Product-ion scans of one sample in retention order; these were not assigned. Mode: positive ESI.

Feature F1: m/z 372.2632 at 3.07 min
89.016[44]
121.028[37]
133.029[75]
133.050[60]
135.045[80]
149.063[68]
161.065[61]
175.083[85]
267.140[82]
281.158[100]

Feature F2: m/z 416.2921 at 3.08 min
89.015[36]
109.061[60]
121.027[43]
133.029[57]
135.045[37]
147.047[37]
161.065[71]
175.083[100]
311.170[59]
325.187[66]

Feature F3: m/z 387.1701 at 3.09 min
93.027[10]
105.029[100]
106.033[11]
111.005[4]
119.011[4]
121.027[20]
121.063[5]
123.043[6]
265.139[20]
343.193[8]

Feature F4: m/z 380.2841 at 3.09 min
100.071[5]
117.031[4]
119.047[14]
123.043[4]
244.091[8]
281.172[100]
282.176[22]
360.163[5]

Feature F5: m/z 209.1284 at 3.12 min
137.025[14]
138.032[11]
151.042[20]
151.079[28]
179.078[67]
192.022[18]
193.028[25]
193.096[40]
194.103[47]
209.129[100]

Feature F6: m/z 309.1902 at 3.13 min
111.004[14]
123.043[14]
135.045[67]
147.047[29]
153.022[23]
173.067[16]
191.080[26]
209.092[100]
223.110[27]
237.091[15]

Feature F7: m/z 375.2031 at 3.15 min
97.992[3]
111.002[5]
127.000[6]
156.044[5]
157.031[12]
158.033[1]
232.086[2]
269.247[1]
290.132[6]
375.204[100]

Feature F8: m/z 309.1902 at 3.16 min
109.061[17]
119.047[28]
121.063[21]
123.043[36]
135.045[100]
137.061[18]
145.067[18]
147.047[46]
173.067[21]
223.110[29]

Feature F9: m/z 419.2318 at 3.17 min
111.003[2]
112.010[5]
127.000[3]
142.026[16]
145.068[4]
155.036[11]
171.033[12]
200.077[5]
334.161[6]
419.233[100]

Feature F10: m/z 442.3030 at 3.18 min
187.084[4]
223.088[4]
265.140[100]
266.143[20]
343.193[53]
344.196[15]

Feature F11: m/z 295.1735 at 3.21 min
119.047[58]
123.043[39]
133.065[100]
137.025[73]
147.083[57]
165.024[53]
175.083[74]
179.078[41]
193.095[85]
221.094[50]

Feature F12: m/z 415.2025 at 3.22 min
107.045[14]
109.061[9]
119.047[100]
120.050[14]
121.062[8]
123.043[7]
123.079[7]
135.046[17]
135.082[8]
137.062[7]

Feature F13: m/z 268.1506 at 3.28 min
67.005[18]
91.011[23]
93.027[26]
104.993[14]
105.029[26]
119.011[26]
119.047[24]
133.066[15]
136.041[100]
268.151[25]

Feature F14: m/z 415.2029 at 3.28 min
91.010[4]
107.045[13]
109.060[4]
119.047[100]
120.051[12]
121.063[4]
123.079[4]
133.030[6]
135.046[18]
413.243[7]

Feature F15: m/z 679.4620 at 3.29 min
121.063[4]
165.060[4]
335.208[5]
337.092[3]
365.180[5]
365.217[4]
387.206[4]
389.217[4]
677.446[42]
679.461[100]

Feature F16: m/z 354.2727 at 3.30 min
87.000[15]
89.016[7]
101.055[7]
103.034[100]
104.038[5]
107.030[4]
119.033[5]
163.102[10]
352.287[4]

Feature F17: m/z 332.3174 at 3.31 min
91.011[85]
115.016[7]
119.047[6]
133.065[10]
149.026[6]
193.074[9]
194.078[12]
240.247[100]
241.251[17]
332.318[82]

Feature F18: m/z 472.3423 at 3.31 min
87.000[19]
89.016[5]
101.054[8]
103.034[100]
111.040[5]
119.033[6]
123.043[6]
163.103[9]
173.103[4]
175.102[5]

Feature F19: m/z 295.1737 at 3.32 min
105.028[40]
107.045[50]
109.061[36]
119.047[38]
121.063[31]
123.080[33]
133.065[100]
135.082[31]
147.084[33]
164.988[58]

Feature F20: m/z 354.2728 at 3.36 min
87.000[20]
89.016[7]
101.054[8]
103.034[100]
104.037[5]
107.031[5]
109.061[7]
123.043[5]
163.102[8]
352.288[6]

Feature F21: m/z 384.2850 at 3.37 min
86.999[19]
103.034[100]
109.062[41]
121.063[24]
123.080[22]
135.082[20]
137.061[32]
253.083[75]
324.312[44]
382.336[83]

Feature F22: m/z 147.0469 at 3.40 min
78.001[21]
91.011[100]
93.026[9]
95.006[25]
103.014[24]
104.020[29]
105.006[27]
115.016[22]
117.031[10]
119.048[23]

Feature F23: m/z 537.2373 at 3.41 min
113.021[14]
123.043[30]
147.047[100]
201.065[51]
227.083[16]
283.031[15]
403.137[15]
534.364[25]
535.322[20]
535.351[21]

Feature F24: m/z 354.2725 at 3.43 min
87.000[19]
103.034[100]
109.061[32]
121.064[16]
123.043[24]
135.081[13]
137.062[14]
149.100[15]
303.216[13]
352.289[16]

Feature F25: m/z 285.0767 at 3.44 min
213.012[36]
229.009[45]
241.010[45]
241.046[80]
242.050[16]
256.035[33]
257.043[100]
258.047[18]
283.061[23]
285.077[69]

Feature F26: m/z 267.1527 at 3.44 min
98.942[100]
105.029[3]
107.045[5]
108.971[42]
116.955[9]
166.954[3]
167.963[18]
236.018[17]
237.025[8]
241.986[4]

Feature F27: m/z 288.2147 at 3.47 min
129.034[11]
147.047[100]
148.050[8]
189.101[11]
242.013[7]
257.039[13]
258.045[21]
259.041[10]
286.080[18]
286.199[15]

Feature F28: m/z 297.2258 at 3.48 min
81.024[37]
95.042[72]
105.029[38]
107.045[44]
109.061[100]
121.063[31]
123.079[65]
133.066[38]
135.082[35]
295.195[31]

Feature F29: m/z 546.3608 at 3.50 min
86.999[23]
102.998[100]
115.037[27]
121.028[37]
131.034[24]
133.052[21]
147.046[27]
165.061[22]
233.168[65]
277.199[60]

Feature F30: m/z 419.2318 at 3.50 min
146.948[28]
203.018[7]
221.031[17]
305.138[6]
321.129[40]
322.134[4]
361.224[3]
417.252[3]
417.288[3]
419.232[100]

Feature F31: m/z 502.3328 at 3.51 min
102.084[100]
102.998[98]
149.062[70]
149.099[66]
165.060[65]
179.078[90]
233.166[98]
236.127[85]
245.073[70]
277.199[81]

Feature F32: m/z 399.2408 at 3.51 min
83.040[15]
98.942[72]
101.055[41]
124.962[29]
142.976[48]
199.047[100]
200.050[8]
299.147[17]
396.353[12]
397.356[10]

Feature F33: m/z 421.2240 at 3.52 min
146.948[68]
187.084[24]
203.018[9]
221.031[40]
321.129[82]
322.133[9]
418.337[9]
419.233[22]
419.303[7]
421.225[100]

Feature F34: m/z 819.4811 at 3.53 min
89.015[8]
133.050[21]
177.084[16]
321.129[10]
419.230[15]
419.305[5]
421.225[100]
422.229[19]
489.205[7]
635.390[9]

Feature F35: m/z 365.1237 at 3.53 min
91.012[38]
95.043[34]
109.061[100]
121.063[53]
123.043[42]
123.080[43]
137.061[92]
149.098[33]
219.093[36]
229.078[47]

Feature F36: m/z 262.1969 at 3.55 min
76.991[4]
79.008[27]
91.011[6]
95.006[8]
104.993[81]
105.995[5]
122.022[100]
123.024[5]
262.196[5]

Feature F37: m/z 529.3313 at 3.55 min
109.061[2]
121.064[2]
265.139[3]
343.193[2]
363.154[2]
399.260[3]
457.306[20]
458.311[6]
527.319[4]
529.332[100]

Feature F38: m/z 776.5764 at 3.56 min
89.016[42]
101.018[20]
133.050[100]
134.053[12]
147.046[20]
177.083[52]
221.115[12]
419.303[11]
591.361[31]
776.580[22]

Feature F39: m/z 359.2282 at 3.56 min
95.043[6]
117.031[5]
128.982[16]
135.082[8]
153.095[7]
187.083[7]
244.091[6]
246.106[5]
346.121[6]
359.229[100]

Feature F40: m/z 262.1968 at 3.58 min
76.991[4]
79.008[39]
95.006[6]
104.993[97]
105.996[6]
122.022[100]
123.026[9]
262.197[7]

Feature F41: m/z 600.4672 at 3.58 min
89.016[55]
133.050[100]
134.054[10]
177.082[38]
221.114[12]
265.230[9]
283.244[10]
371.218[8]
415.245[39]
416.251[9]

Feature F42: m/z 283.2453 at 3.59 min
81.023[40]
83.040[54]
93.026[53]
95.043[100]
97.059[40]
107.045[47]
109.062[52]
121.063[63]
135.082[53]
149.098[37]

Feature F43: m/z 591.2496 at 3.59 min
89.015[12]
133.050[25]
147.047[100]
177.083[13]
247.185[25]
283.035[17]
291.214[25]
403.136[19]
588.382[19]
589.377[21]

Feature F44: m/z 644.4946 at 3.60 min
89.016[13]
115.036[17]
133.051[33]
177.083[16]
276.215[18]
327.235[15]
341.249[10]
346.203[12]
641.414[100]
642.414[33]

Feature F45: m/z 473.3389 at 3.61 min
107.046[1]
109.060[1]
119.046[1]
121.063[1]
123.042[1]
135.082[1]
149.101[1]
470.219[1]
471.303[2]
473.339[100]

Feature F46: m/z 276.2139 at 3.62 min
79.008[18]
91.011[20]
93.027[77]
104.993[47]
119.011[66]
122.023[65]
136.040[100]
137.044[9]
247.036[17]
276.214[18]

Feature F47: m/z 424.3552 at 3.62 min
89.016[52]
109.061[31]
123.080[24]
133.050[100]
135.081[24]
137.062[28]
149.100[25]
239.125[32]
421.277[28]
422.369[82]

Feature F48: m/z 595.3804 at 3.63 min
228.210[3]
276.213[6]
287.187[8]
299.241[8]
319.214[12]
320.217[3]
321.212[8]
593.329[100]
595.380[49]

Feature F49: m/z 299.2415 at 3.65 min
81.024[14]
95.043[25]
109.061[31]
117.031[13]
121.063[16]
123.079[15]
131.050[30]
133.066[100]
147.084[16]
297.208[16]

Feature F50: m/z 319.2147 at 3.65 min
95.043[28]
105.029[17]
121.063[22]
123.043[31]
137.061[26]
147.083[19]
159.084[17]
161.103[24]
167.964[100]
301.124[21]

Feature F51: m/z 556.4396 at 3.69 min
85.056[14]
89.015[77]
133.050[100]
177.083[46]
213.197[12]
257.227[14]
269.081[18]
539.413[14]
553.333[20]
554.333[12]

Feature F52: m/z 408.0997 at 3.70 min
151.043[100]
152.046[10]
167.963[5]
195.021[4]
227.083[4]
241.101[16]
242.109[38]
243.112[6]
284.057[3]
408.100[37]

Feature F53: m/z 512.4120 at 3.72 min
89.015[44]
95.042[45]
104.066[100]
109.061[59]
123.043[50]
123.080[45]
133.050[91]
184.045[93]
253.125[45]
510.384[57]

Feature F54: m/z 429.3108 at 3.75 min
95.044[5]
109.060[7]
121.064[3]
123.077[4]
167.963[3]
301.125[3]
426.402[9]
427.295[40]
427.406[5]
429.311[100]

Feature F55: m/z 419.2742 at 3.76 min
85.020[31]
109.025[49]
117.032[52]
141.056[73]
159.015[32]
167.963[100]
168.966[34]
169.960[37]
251.026[67]
387.246[42]

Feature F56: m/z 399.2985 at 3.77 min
116.032[2]
192.066[4]
207.092[2]
235.089[2]
279.121[2]
357.173[2]
383.202[2]
384.208[7]
385.212[2]
399.299[100]

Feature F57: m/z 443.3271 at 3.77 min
81.024[1]
109.060[1]
123.079[1]
149.102[1]
253.082[1]
440.412[1]
441.280[1]
441.308[1]
441.420[1]
443.327[100]

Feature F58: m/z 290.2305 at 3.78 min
79.008[25]
95.006[5]
104.993[67]
105.996[6]
122.022[100]
123.026[8]
290.231[15]

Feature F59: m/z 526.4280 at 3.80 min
89.016[78]
133.050[100]
134.053[8]
177.083[37]
178.086[5]
221.116[6]
239.127[8]
283.158[13]
327.188[39]
328.191[8]

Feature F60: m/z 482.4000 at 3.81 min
89.016[88]
117.031[8]
119.047[8]
133.050[100]
134.054[7]
177.084[31]
195.095[8]
239.127[17]
283.158[38]
284.158[9]

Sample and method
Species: Pseudo-nitzschia multistriata
MS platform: impact HD
Preparation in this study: Cells dried and extracted with methanol; supernatants extracted by C18 solid phase extraction and eluted with methanol. UPLC Kinetex C18 column, Bruker Maxis Impact Q-TOF, ESI positive mode.
Extract: methanol; C18 solid phase extraction
Material: culture supernatant (exometabolome)
Title: Pseudo-nitzschia multistriata
Tags: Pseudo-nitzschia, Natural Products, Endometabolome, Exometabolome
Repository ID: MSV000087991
